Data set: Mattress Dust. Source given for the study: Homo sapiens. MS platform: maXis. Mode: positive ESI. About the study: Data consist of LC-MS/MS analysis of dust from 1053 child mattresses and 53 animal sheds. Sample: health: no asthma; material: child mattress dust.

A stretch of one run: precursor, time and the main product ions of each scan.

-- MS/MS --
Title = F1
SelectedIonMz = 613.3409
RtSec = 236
613.341, 1000 | 303.051, 30

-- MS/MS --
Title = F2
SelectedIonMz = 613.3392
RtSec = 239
613.342, 1000 | 303.048, 117

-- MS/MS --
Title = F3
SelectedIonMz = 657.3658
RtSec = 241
657.365, 1000

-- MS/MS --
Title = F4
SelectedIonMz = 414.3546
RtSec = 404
307.265, 25 | 229.008, 24 | 227.011, 27 | 160.972, 288
159.978, 52 | 158.976, 1000

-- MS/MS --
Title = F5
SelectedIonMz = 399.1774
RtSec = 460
399.177, 138 | 297.298, 229 | 296.294, 1000 | 282.252, 34
281.246, 87 | 239.235, 40 | 142.936, 34

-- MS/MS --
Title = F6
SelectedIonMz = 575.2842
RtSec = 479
575.283, 1000 | 573.266, 36 | 495.324, 57 | 471.320, 35
455.335, 75

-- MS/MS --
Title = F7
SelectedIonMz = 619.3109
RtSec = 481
619.310, 1000 | 616.295, 8 | 540.357, 7 | 539.352, 12
501.364, 8 | 500.361, 23 | 499.360, 68 | 142.939, 7
133.087, 7

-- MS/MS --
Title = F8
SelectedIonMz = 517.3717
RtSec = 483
517.370, 1000 | 515.357, 179

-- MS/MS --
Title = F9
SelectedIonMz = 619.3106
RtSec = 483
619.310, 1000 | 539.351, 25 | 500.362, 24 | 499.360, 64
237.068, 8 | 177.113, 14 | 133.085, 15

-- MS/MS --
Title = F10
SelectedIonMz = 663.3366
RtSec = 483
663.336, 1000 | 661.443, 10 | 583.385, 6 | 564.389, 7
563.408, 7 | 562.401, 10 | 561.407, 9 | 544.386, 16
543.383, 36 | 133.080, 8

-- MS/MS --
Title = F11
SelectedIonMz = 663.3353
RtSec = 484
663.335, 1000 | 661.447, 14 | 661.308, 10 | 564.411, 12
563.399, 17 | 562.386, 17 | 561.396, 11 | 544.389, 15
543.386, 32 | 371.158, 11 | 133.086, 14

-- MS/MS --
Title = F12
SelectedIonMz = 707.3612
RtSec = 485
707.361, 1000 | 705.418, 21 | 607.427, 23 | 606.438, 29
605.427, 19 | 588.414, 24 | 587.416, 21

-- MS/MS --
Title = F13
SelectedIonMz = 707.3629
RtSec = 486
707.362, 1000 | 608.433, 12 | 607.427, 42 | 606.428, 22
605.416, 32 | 588.423, 12 | 587.415, 33 | 133.085, 26

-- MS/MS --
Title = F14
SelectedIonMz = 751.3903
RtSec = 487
751.389, 1000 | 652.448, 24 | 651.459, 73 | 650.458, 59
631.437, 37

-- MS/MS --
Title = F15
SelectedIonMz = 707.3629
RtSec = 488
707.362, 1000 | 607.438, 41 | 606.427, 27 | 605.427, 27
587.405, 57

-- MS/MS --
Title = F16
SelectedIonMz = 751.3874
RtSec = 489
751.388, 1000 | 651.453, 39 | 650.449, 36

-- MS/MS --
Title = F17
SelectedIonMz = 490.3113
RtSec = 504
490.311, 1000 | 488.355, 63 | 487.311, 118 | 333.191, 58
177.112, 56 | 166.088, 51 | 144.074, 71 | 133.085, 193

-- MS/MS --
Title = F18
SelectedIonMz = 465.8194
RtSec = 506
464.306, 435 | 463.303, 1000 | 171.058, 34 | 144.074, 38
133.084, 37 | 127.037, 44

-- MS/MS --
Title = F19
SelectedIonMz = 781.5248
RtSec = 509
781.526, 1000 | 779.585, 22

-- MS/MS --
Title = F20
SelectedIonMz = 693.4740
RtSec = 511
693.475, 1000 | 133.082, 7

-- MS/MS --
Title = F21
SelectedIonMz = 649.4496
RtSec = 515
649.450, 1000

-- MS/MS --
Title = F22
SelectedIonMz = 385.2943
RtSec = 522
385.294, 1000 | 298.281, 44 | 297.278, 282

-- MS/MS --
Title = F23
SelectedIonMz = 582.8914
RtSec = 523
377.207, 387 | 333.189, 715 | 188.106, 499 | 177.110, 560
166.088, 516 | 144.077, 666 | 133.087, 1000

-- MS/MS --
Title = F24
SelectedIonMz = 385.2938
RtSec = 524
385.293, 1000 | 298.280, 53 | 297.279, 327

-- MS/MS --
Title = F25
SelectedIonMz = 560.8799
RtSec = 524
419.223, 333 | 377.223, 452 | 333.186, 421 | 289.163, 480
277.095, 273 | 177.111, 906 | 144.075, 590 | 133.086, 1000
117.091, 338 | 102.068, 291

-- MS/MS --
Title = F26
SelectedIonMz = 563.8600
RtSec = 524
563.859, 1000 | 562.334, 54 | 561.393, 510 | 427.211, 88
177.114, 69 | 166.096, 57 | 144.076, 111 | 133.086, 86

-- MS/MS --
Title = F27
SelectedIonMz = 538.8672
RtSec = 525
421.239, 299 | 399.274, 158 | 377.217, 185 | 375.199, 187
340.318, 512 | 334.191, 227 | 333.187, 582 | 289.157, 210
283.261, 236 | 265.158, 145 | 222.142, 161 | 221.141, 204
178.113, 219 | 177.112, 537 | 166.088, 258 | 144.076, 489
133.084, 1000 | 102.068, 188

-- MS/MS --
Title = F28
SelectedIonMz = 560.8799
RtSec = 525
427.214, 365 | 377.223, 488 | 210.112, 467 | 177.111, 605
166.089, 919 | 134.088, 485 | 133.085, 1000

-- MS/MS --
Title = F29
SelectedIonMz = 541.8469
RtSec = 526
541.844, 1000 | 538.836, 36 | 377.215, 42 | 341.321, 57
340.318, 130 | 333.187, 64 | 289.158, 63 | 283.263, 50
221.143, 44 | 177.109, 50 | 144.076, 45 | 133.085, 53

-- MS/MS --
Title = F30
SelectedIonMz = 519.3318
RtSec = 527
519.331, 1000 | 517.370, 214 | 516.827, 32 | 516.322, 24
481.261, 23 | 463.258, 16 | 421.231, 16 | 419.226, 17
399.272, 16 | 377.212, 28 | 375.213, 23 | 359.209, 25
357.202, 22 | 347.163, 14 | 334.196, 14 | 333.187, 38
331.175, 15 | 289.160, 27 | 188.101, 29 | 181.002, 33
177.110, 30 | 166.091, 47 | 162.990, 23 | 160.973, 21
144.073, 61 | 133.084, 60

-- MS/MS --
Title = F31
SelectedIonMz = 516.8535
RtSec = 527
507.278, 254 | 481.261, 241 | 421.243, 248 | 419.222, 188
391.191, 198 | 377.212, 514 | 333.185, 486 | 305.153, 203
290.157, 196 | 289.160, 206 | 283.261, 258 | 221.135, 229
217.103, 218 | 188.101, 226 | 187.127, 297 | 177.110, 822
166.089, 397 | 155.098, 169 | 144.075, 744 | 133.086, 1000
131.071, 344

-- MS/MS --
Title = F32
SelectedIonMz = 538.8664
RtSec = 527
421.238, 248 | 377.215, 395 | 341.323, 250 | 340.320, 808
289.162, 348 | 283.261, 306 | 221.135, 248 | 177.109, 672
144.076, 366 | 133.083, 1000

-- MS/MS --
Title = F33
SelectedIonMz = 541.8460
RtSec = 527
541.844, 1000 | 419.234, 167 | 340.320, 204 | 333.182, 213
283.261, 191 | 177.109, 156

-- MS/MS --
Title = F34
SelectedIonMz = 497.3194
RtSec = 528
497.318, 1000 | 495.311, 23 | 494.804, 36 | 494.308, 31
481.264, 17 | 479.259, 15 | 421.241, 17 | 419.224, 20
377.214, 25 | 375.197, 14 | 333.189, 53 | 289.164, 34
221.130, 19 | 177.112, 41 | 166.089, 42 | 144.076, 49
135.095, 17 | 133.085, 52 | 131.069, 17

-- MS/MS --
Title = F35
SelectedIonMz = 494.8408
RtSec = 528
481.273, 209 | 472.794, 176 | 427.208, 193 | 421.244, 359
419.223, 343 | 413.287, 197 | 385.246, 183 | 378.211, 280
377.212, 565 | 375.194, 198 | 359.204, 183 | 334.194, 205
333.190, 517 | 331.175, 197 | 289.163, 394 | 221.137, 189
188.100, 225 | 183.213, 175 | 177.111, 1000 | 166.088, 515
155.100, 319 | 144.075, 569 | 133.085, 880 | 131.070, 214

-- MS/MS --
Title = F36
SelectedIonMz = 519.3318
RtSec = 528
519.331, 1000 | 517.437, 44 | 517.368, 219 | 516.828, 38
516.322, 37 | 377.211, 56 | 375.183, 40 | 359.210, 48
333.189, 41 | 188.102, 60 | 177.112, 83 | 166.086, 59
162.990, 61 | 144.076, 62 | 133.086, 44

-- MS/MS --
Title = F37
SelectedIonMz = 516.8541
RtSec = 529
377.213, 333 | 375.203, 313 | 333.186, 766 | 283.260, 801
221.134, 360 | 188.139, 360 | 187.130, 1000 | 177.109, 681
166.088, 553 | 144.075, 351 | 133.085, 883

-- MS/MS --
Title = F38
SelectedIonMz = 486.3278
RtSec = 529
443.291, 250 | 428.210, 292 | 427.204, 544 | 377.206, 344
333.187, 555 | 289.160, 246 | 177.110, 357 | 133.084, 1000
124.080, 309 | 102.067, 441

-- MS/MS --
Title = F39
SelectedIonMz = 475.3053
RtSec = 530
475.305, 1000 | 473.802, 14 | 473.343, 154 | 472.797, 68
472.297, 35 | 437.233, 16 | 429.271, 21 | 421.240, 15
419.230, 16 | 378.222, 17 | 377.216, 43 | 375.198, 35
334.189, 22 | 333.187, 34 | 311.294, 23 | 289.160, 16
221.133, 19 | 177.109, 88 | 144.075, 37 | 133.085, 76
131.069, 16 | 117.091, 29

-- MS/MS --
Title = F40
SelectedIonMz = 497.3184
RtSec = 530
497.318, 1000 | 494.815, 34 | 481.259, 31 | 450.801, 25
377.214, 50 | 347.171, 28 | 333.186, 35 | 289.153, 32
188.105, 24 | 177.110, 71 | 166.088, 53 | 144.076, 78
133.086, 49
